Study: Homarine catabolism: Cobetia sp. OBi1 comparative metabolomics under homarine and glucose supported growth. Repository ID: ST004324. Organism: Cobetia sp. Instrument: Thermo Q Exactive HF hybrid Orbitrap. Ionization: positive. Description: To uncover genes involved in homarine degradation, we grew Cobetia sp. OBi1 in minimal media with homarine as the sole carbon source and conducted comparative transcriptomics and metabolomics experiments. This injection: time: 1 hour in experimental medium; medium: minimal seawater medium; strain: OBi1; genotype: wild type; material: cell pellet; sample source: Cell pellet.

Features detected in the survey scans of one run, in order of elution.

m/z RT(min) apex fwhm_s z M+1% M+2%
119.084 2.49 7.8e3 15 - - -
239.175 2.50 5.7e4 48 - - -
339.921 2.50 1.8e4 58 - - -
443.031 2.50 1.1e4 94 - - -
359.966 2.52 1.6e4 110 - - -
423.183 2.52 1.5e4 41 - - -
78.956 2.52 1.1e4 28 - - -
168.065 2.52 1.1e4 15 - - -
394.353 2.52 7.8e3 9 - - -
107.090 2.54 8.6e3 19 - - -
114.128 2.56 7.8e3 19 - - -
128.143 2.59 9.7e3 41 - - -
161.092 2.61 2.6e4 38 - - -
148.073 2.61 1.4e4 20 - - -
126.128 2.61 1.0e4 42 - - -
339.088 2.62 1.0e4 85 - - -
335.164 2.62 8.5e3 23 - - -
185.184 2.62 8.0e3 27 - - -
318.028 2.64 1.4e4 112 - - -
150.128 2.64 7.7e3 8 - - -
174.185 2.64 7.7e3 5 - - -
112.112 2.66 1.1e4 46 - - -
124.112 2.66 8.3e3 6 - - -
136.112 2.66 8.0e3 43 - - -
168.069 2.66 7.6e3 7 - - -
354.051 2.68 3.4e4 119 - - -
146.060 2.68 1.4e4 23 - - -
166.059 2.68 1.3e4 60 - - -
154.123 2.68 9.2e3 53 - - -
357.098 2.68 8.3e3 24 - - -
372.961 2.68 7.7e3 12 - - -
244.191 2.69 8.5e3 13 - - -
493.327 2.71 1.1e4 118 - - -
171.186 2.71 7.8e3 48 - - -
123.080 2.73 1.5e4 23 - - -
94.046 2.73 1.3e4 102 - - -
101.116 2.73 8.2e3 14 - - -
158.097 2.74 8.3e3 25 - - -
182.190 2.76 8.0e3 37 - - -
226.053 2.76 7.9e3 6 - - -
663.454 2.76 7.9e3 9 - - -
90.055 2.76 7.8e3 10 - - -
716.522 2.78 9.8e3 67 - - -
97.040 2.79 5.3e4 27 - - -
476.168 2.79 1.2e4 29 - - -
108.058 2.79 1.1e4 50 - - -
115.069 2.81 2.2e4 21 - - -
122.060 2.83 9.6e3 24 - - -
167.107 2.83 8.3e3 23 - - -
399.109 2.84 2.0e4 87 - - -
208.181 2.84 1.1e4 38 - - -
150.027 2.84 1.0e4 118 - - -
384.403 2.84 9.7e3 51 - - -
444.867 2.84 8.4e3 20 - - -
218.154 2.84 8.4e3 23 - - -
250.094 2.84 8.3e3 30 - - -
251.985 2.84 8.0e3 16 - - -
721.507 2.84 7.7e3 6 - - -
398.994 2.86 6.9e4 291 - - -
287.062 2.86 1.7e4 29 - - -
254.150 2.86 9.9e3 34 - - -
405.023 2.86 8.1e3 5 - - -
186.222 2.86 7.8e3 6 - - -
313.996 2.88 5.1e4 120 - - -
265.080 2.88 2.2e4 33 - - -
279.019 2.88 1.2e4 128 - - -
332.186 2.88 9.9e3 107 - - -
394.353 2.88 9.0e3 19 - - -
318.191 2.88 8.0e3 54 - - -
272.970 2.90 5.8e4 120 - - -
168.096 2.90 5.2e4 28 - - -
123.081 2.90 1.5e4 18 - - -
364.233 2.90 1.2e4 41 - - -
552.871 2.90 1.0e4 87 - - -
185.184 2.90 7.7e3 17 - - -
170.092 2.95 4.3e4 43 - - -
148.097 2.95 1.8e4 24 - - -
520.355 2.95 1.2e4 35 - - -
338.056 2.96 4.5e4 93 - - -
127.050 2.96 4.2e4 46 - - -
362.217 2.96 9.4e3 19 - - -
286.117 2.96 8.9e3 15 - - -
526.432 2.96 7.6e3 7 - - -
288.944 2.98 1.2e4 119 - - -
123.100 2.98 1.0e4 107 - - -
291.106 3.00 1.8e4 43 - - -
140.011 3.00 1.2e4 142 - - -
183.169 3.00 9.9e3 28 - - -
171.138 3.00 7.9e3 26 - - -
131.075 3.01 4.1e4 15 - - -
189.123 3.01 1.1e4 25 - - -
191.013 3.01 8.0e3 21 - - -
240.232 3.01 7.9e3 9 - - -
285.098 3.03 1.6e4 49 - - -
150.091 3.03 9.0e3 36 - - -
185.128 3.03 7.6e3 27 - - -
216.066 3.05 1.4e4 33 - - -
175.039 3.10 3.4e4 23 - - -
294.164 3.10 1.6e4 38 - - -
312.229 3.10 1.2e4 32 - - -
